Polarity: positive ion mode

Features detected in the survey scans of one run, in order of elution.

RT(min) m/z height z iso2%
0.95 1080.263 3.7e1 - -
0.95 189.041 3.7e1 - -
0.95 143.033 1.4e1 - -
0.95 104.068 1.1e1 - -
0.96 414.049 3.9e1 - -
0.96 133.061 3.3e1 - -
0.96 448.164 2.9e1 - -
0.96 385.086 2.8e1 - -
0.96 720.085 2.5e1 - -
0.96 160.100 1.6e1 - -
0.96 559.101 1.5e1 - -
0.96 134.045 3.4e1 - -
0.96 152.059 2.7e1 - -
0.97 130.050 4.7e1 - -
0.98 495.022 4.2e1 - -
0.98 157.017 3.0e1 - -
0.99 861.105 9.1e0 - -
1.01 460.209 4.6e1 - -
1.01 494.018 2.4e1 - -
1.01 397.042 1.7e1 - -
1.02 205.951 2.6e1 - -
1.02 532.948 6.1e0 - -
1.04 591.993 8.9e0 - -
1.04 210.940 8.5e0 - -
1.05 113.966 2.1e1 - -
1.05 128.956 1.1e1 - -
1.07 531.077 2.8e1 - -
1.07 324.984 2.0e1 - -
1.07 265.024 1.6e1 - -
1.09 281.061 9.1e0 - -
1.09 114.970 5.1e0 - -
1.10 264.018 1.8e1 - -
1.10 101.023 1.3e1 - -
1.10 215.966 7.1e0 - -
1.11 333.961 1.5e1 - -
1.12 321.967 4.3e1 - -
1.12 130.090 6.1e0 - -
1.12 365.103 2.2e1 - -
1.12 159.945 1.3e1 - -
1.12 187.986 7.9e0 - -
1.12 169.979 7.1e0 - -
1.12 203.958 5.1e0 - -
1.13 363.005 3.0e1 - -
1.13 229.973 1.8e1 - -
1.17 130.050 2.1e1 - -
1.17 147.076 1.4e1 - -
1.18 130.971 1.2e1 - -
1.18 406.001 7.1e0 - -
1.20 128.954 1.8e1 - -
1.20 143.035 1.6e1 - -
1.21 158.964 1.9e1 - -
1.21 158.009 8.1e0 - -
1.22 148.066 2.0e1 - -
1.23 113.963 2.9e1 - -
1.23 140.959 8.1e0 - -
1.24 143.961 1.1e1 - -
1.25 189.043 1.7e1 - -
1.26 152.058 3.4e1 - -
1.26 145.964 2.0e1 - -
1.26 102.093 1.8e1 - -
1.26 486.039 5.6e0 - -
1.27 104.105 2.5e1 - -
1.27 130.048 1.0e1 - -
1.28 215.977 7.1e0 - -
1.29 259.958 1.8e1 - -
1.29 101.026 1.2e1 - -
1.29 127.039 1.1e1 - -
1.29 406.987 8.1e0 - -
1.30 136.063 3.4e1 - -
1.31 128.950 1.7e1 - -
1.31 131.049 5.1e0 - -
1.32 145.926 6.1e0 - -
1.33 124.042 1.3e1 - -
1.34 113.967 3.3e1 - -
1.34 381.093 2.5e1 - -
1.36 158.967 2.4e1 - -
1.36 277.034 2.0e1 - -
1.37 227.020 1.9e1 - -
1.37 128.956 1.3e1 - -
1.38 261.060 1.4e1 - -
1.40 155.007 2.0e1 - -
1.40 111.971 7.1e0 - -
1.40 135.948 5.4e0 - -
1.42 104.055 2.5e1 - -
1.42 303.980 1.0e1 - -
1.43 465.990 9.1e0 - -
1.43 102.052 6.9e0 - -
1.44 139.964 1.0e1 - -
1.44 431.958 8.7e0 - -
1.45 130.969 1.0e1 - -
1.46 115.040 1.3e1 - -
1.46 114.966 1.0e1 - -
1.48 123.009 2.4e1 - -
1.48 410.038 1.0e1 - -
1.49 263.013 7.1e0 - -
1.50 148.061 1.5e1 - -
1.50 140.017 1.1e1 - -
1.50 485.031 1.1e1 - -
1.50 643.184 1.0e1 - -
1.50 694.913 8.1e0 - -
1.50 348.936 5.7e0 - -
1.51 147.035 3.9e1 - -
1.51 102.091 2.1e1 - -
1.51 323.091 1.4e1 - -
1.51 589.060 5.1e0 - -
1.52 335.948 2.5e1 - -
1.52 203.061 7.1e0 - -
1.55 166.078 7.1e0 - -
1.56 158.968 2.7e1 - -
1.57 155.000 2.3e1 - -
1.57 102.096 1.8e1 - -
1.58 155.005 2.3e1 - -
1.58 114.067 1.0e1 - -
1.58 145.962 7.7e0 - -
1.59 130.967 1.8e1 - -
1.59 104.101 8.9e0 - -
1.59 115.965 5.1e0 - -
1.66 166.060 2.9e1 - -
1.66 128.953 2.3e1 - -
1.66 121.065 1.7e1 - -
1.67 143.964 1.7e1 - -
1.67 130.974 1.4e1 - -
1.69 241.884 6.1e0 - -
1.69 245.008 6.1e0 - -
1.70 158.967 2.9e1 - -
1.70 322.591 2.6e1 - -
1.70 102.098 2.2e1 - -
1.70 147.047 9.1e0 - -
1.71 643.178 2.3e1 - -
1.71 139.007 1.0e1 - -
1.72 171.154 6.1e0 - -
1.73 104.113 7.1e0 - -
1.74 135.943 1.0e1 - -
1.74 185.990 9.2e0 - -
1.76 514.145 2.3e1 - -
1.76 143.037 5.1e0 - -
1.78 113.022 6.1e0 - -
1.78 201.968 5.1e0 - -
1.79 114.076 7.1e0 - -
1.81 158.966 3.9e1 1 -
1.81 115.969 5.1e0 - -
1.82 115.043 7.1e0 - -
1.83 245.082 1.3e1 - -
1.83 158.006 8.7e0 - -
1.84 155.009 2.2e1 - -
1.85 229.157 4.3e1 - -
1.85 142.962 7.1e0 - -
1.87 130.052 4.2e1 - -
1.87 308.582 1.4e1 - -
1.87 153.073 6.0e0 - -
1.88 119.052 3.7e1 - -
1.88 159.035 1.0e1 - -
1.88 189.006 6.1e0 - -
1.89 269.162 4.3e1 - -
1.89 189.958 3.4e1 - -
1.89 230.991 6.1e0 - -
1.89 269.167 2.5e1 - -
1.91 145.933 7.6e0 - -
1.92 213.121 1.0e1 - -
1.93 111.020 7.1e0 - -
1.94 186.965 1.4e1 - -
1.96 133.110 3.5e1 - -
1.96 260.161 2.7e1 - -
1.96 307.589 8.1e0 - -
1.98 633.144 7.1e0 - -
2.00 113.964 4.5e1 - -
2.00 130.973 2.1e1 - -
2.00 230.158 5.9e0 - -
2.00 114.971 9.1e0 - -
2.01 186.959 2.2e1 - -
2.02 258.153 2.4e1 - -
2.03 116.073 2.3e1 - -
2.04 288.209 2.4e1 - -
2.05 364.056 7.1e0 - -
2.06 137.053 9.1e0 - -
2.06 229.154 2.0e1 - -
2.06 140.962 5.1e0 - -
2.07 107.070 5.1e0 - -
2.09 140.962 5.1e0 - -
2.11 171.026 1.2e1 - -
2.11 145.965 6.1e0 - -
2.11 202.962 5.1e0 - -
2.11 100.514 5.1e0 - -
2.12 142.963 7.1e0 - -
2.14 156.027 1.2e1 - -
2.16 115.964 6.1e0 - -
2.17 303.890 5.1e0 - -
2.18 114.968 9.1e0 - -
2.18 145.048 6.1e0 - -
2.18 245.003 5.2e0 - -
2.19 261.148 2.9e1 - -
2.20 102.092 2.3e1 - -
2.21 158.011 1.5e1 - -
2.21 112.018 5.1e0 - -
2.22 158.967 4.6e1 - -
2.23 110.018 7.1e0 - -
2.23 115.971 6.1e0 - -
2.27 155.004 3.4e1 - -
2.27 158.003 1.5e1 - -
2.27 100.506 7.1e0 - -
